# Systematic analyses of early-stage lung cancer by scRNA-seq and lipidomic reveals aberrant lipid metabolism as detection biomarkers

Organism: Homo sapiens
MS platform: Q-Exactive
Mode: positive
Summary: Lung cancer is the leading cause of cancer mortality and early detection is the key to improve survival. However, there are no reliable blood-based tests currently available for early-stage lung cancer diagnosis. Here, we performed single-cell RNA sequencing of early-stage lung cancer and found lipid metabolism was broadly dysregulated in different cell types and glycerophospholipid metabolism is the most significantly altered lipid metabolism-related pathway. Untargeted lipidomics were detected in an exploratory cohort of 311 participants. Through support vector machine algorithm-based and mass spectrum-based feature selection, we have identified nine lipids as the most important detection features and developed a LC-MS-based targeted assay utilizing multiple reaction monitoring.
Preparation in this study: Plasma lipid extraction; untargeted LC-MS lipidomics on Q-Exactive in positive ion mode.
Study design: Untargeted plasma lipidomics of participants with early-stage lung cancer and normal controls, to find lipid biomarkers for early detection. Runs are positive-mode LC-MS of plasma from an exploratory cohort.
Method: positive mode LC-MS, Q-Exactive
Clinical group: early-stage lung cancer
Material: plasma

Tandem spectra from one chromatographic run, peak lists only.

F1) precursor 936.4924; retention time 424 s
vs, > 50 % | 184.0738
s, 20–50 % | 86.0972
m, 5–20 % | 91.9325, 125.0002, 185.0773, 936.4901

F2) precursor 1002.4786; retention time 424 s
vs, > 50 % | 184.0737
s, 20–50 % | 86.0972, 1002.4740
m, 5–20 % | 91.9330, 125.0002, 185.0768, 198.0893
w, ≤ 5 % | 139.0159

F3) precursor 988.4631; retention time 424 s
vs, > 50 % | 184.0738
s, 20–50 % | 86.0972
m, 5–20 % | 91.9322, 125.0002, 988.4573
w, ≤ 5 % | 185.0776

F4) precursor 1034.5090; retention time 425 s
vs, > 50 % | 184.0738
s, 20–50 % | 86.0972, 1034.5017
m, 5–20 % | 125.0002
w, ≤ 5 % | 98.9849, 185.0776

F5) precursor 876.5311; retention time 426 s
vs, > 50 % | 184.0738
m, 5–20 % | 86.0972, 125.0003, 876.5302
w, ≤ 5 % | 185.0775

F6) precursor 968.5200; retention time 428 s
vs, > 50 % | 184.0738
s, 20–50 % | 86.0972
m, 5–20 % | 125.0003, 968.5211
w, ≤ 5 % | 185.0777, 259.1700, 932.5380

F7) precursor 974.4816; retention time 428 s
vs, > 50 % | 184.0738
s, 20–50 % | 86.0972
m, 5–20 % | 125.0004, 974.4878
w, ≤ 5 % | 185.0778

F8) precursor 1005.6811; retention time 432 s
vs, > 50 % | 184.0738
s, 20–50 % | 86.0972
m, 5–20 % | 125.0002, 185.0772, 198.0892

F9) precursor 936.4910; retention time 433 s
vs, > 50 % | 184.0738
s, 20–50 % | 86.0972
m, 5–20 % | 91.9309, 125.0002, 936.4930
w, ≤ 5 % | 104.1078, 185.0779, 900.5083

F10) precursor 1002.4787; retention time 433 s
vs, > 50 % | 184.0737
s, 20–50 % | 86.0971, 1002.4757
m, 5–20 % | 125.0003, 198.0892
w, ≤ 5 % | 71.0737, 91.9299, 185.0769

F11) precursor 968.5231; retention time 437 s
vs, > 50 % | 184.0738
s, 20–50 % | 86.0972
m, 5–20 % | 125.0002, 185.0769, 968.5267

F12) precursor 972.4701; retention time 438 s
vs, > 50 % | 184.0738
s, 20–50 % | 86.0972
m, 5–20 % | 125.0002, 972.4820
w, ≤ 5 % | 91.9332, 185.0773

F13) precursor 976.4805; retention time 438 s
vs, > 50 % | 184.0738
s, 20–50 % | 86.0972
m, 5–20 % | 91.9298, 125.0002, 185.0776, 976.4829

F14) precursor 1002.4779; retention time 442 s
vs, > 50 % | 184.0738
s, 20–50 % | 86.0972, 1002.4746
m, 5–20 % | 91.9296, 125.0003, 198.0890
w, ≤ 5 % | 71.0737, 185.0776

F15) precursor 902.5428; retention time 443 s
vs, > 50 % | 184.0737
s, 20–50 % | 86.0971
m, 5–20 % | 91.9312, 125.0001, 185.0774, 902.5425

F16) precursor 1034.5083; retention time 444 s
vs, > 50 % | 184.0738
s, 20–50 % | 86.0972
m, 5–20 % | 125.0003, 1034.5093
w, ≤ 5 % | 91.9341, 185.0775

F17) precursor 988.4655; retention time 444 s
vs, > 50 % | 184.0738
s, 20–50 % | 86.0972
m, 5–20 % | 91.9303, 125.0003, 988.4606

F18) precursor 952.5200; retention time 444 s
vs, > 50 % | 184.0739
s, 20–50 % | 86.0971
m, 5–20 % | 91.9299, 125.0002, 952.5259
w, ≤ 5 % | 185.0771, 198.0905

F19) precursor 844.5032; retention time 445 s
vs, > 50 % | 184.0739
s, 20–50 % | 86.0972
m, 5–20 % | 91.9279, 91.9339, 125.0003, 844.4951

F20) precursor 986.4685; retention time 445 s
vs, > 50 % | 184.0738
s, 20–50 % | 86.0972
m, 5–20 % | 91.9280, 125.0002, 986.4634
w, ≤ 5 % | 91.9342

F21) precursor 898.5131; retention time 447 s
vs, > 50 % | 86.0972, 184.0739, 643.4921
s, 20–50 % | 898.5101
m, 5–20 % | 71.0738, 91.9276, 91.9339, 125.0002, 146.9822, 644.4901, 839.4317
w, ≤ 5 % | 64.0138, 104.0163, 185.0764, 292.1316, 397.6640, 611.4646, 620.3946, 630.4085, 803.4524, 848.5405

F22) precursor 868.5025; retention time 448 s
vs, > 50 % | 184.0739
s, 20–50 % | 86.0972
m, 5–20 % | 91.9291, 125.0004, 868.4941
w, ≤ 5 % | 91.9354

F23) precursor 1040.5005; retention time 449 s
vs, > 50 % | 184.0738
s, 20–50 % | 86.0973
m, 5–20 % | 125.0001, 185.0779
w, ≤ 5 % | 1004.5101

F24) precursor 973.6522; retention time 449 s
vs, > 50 % | 184.0737
s, 20–50 % | 86.0972
m, 5–20 % | 125.0002, 185.0768

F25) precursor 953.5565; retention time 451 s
vs, > 50 % | 184.0739
s, 20–50 % | 86.0972, 953.5550
m, 5–20 % | 125.0002
w, ≤ 5 % | 91.9294, 185.0776

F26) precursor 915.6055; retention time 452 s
vs, > 50 % | 259.1696
s, 20–50 % | 184.0739
m, 5–20 % | 86.0972, 203.1073, 260.1727
w, ≤ 5 % | 125.0007, 188.0848

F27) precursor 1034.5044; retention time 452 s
vs, > 50 % | 184.0738
s, 20–50 % | 86.0972, 1034.5035
m, 5–20 % | 91.9295, 125.0002, 185.0771

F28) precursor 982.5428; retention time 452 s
vs, > 50 % | 184.0738
s, 20–50 % | 86.0972
m, 5–20 % | 91.9317, 125.0003, 185.0776, 982.5530
w, ≤ 5 % | 259.1692

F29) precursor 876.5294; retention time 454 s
vs, > 50 % | 184.0738
m, 5–20 % | 86.0972, 125.0003, 876.5300
w, ≤ 5 % | 185.0774

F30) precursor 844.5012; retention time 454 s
vs, > 50 % | 184.0738
s, 20–50 % | 86.0973
m, 5–20 % | 91.9328, 125.0002, 844.5024
w, ≤ 5 % | 59.0613
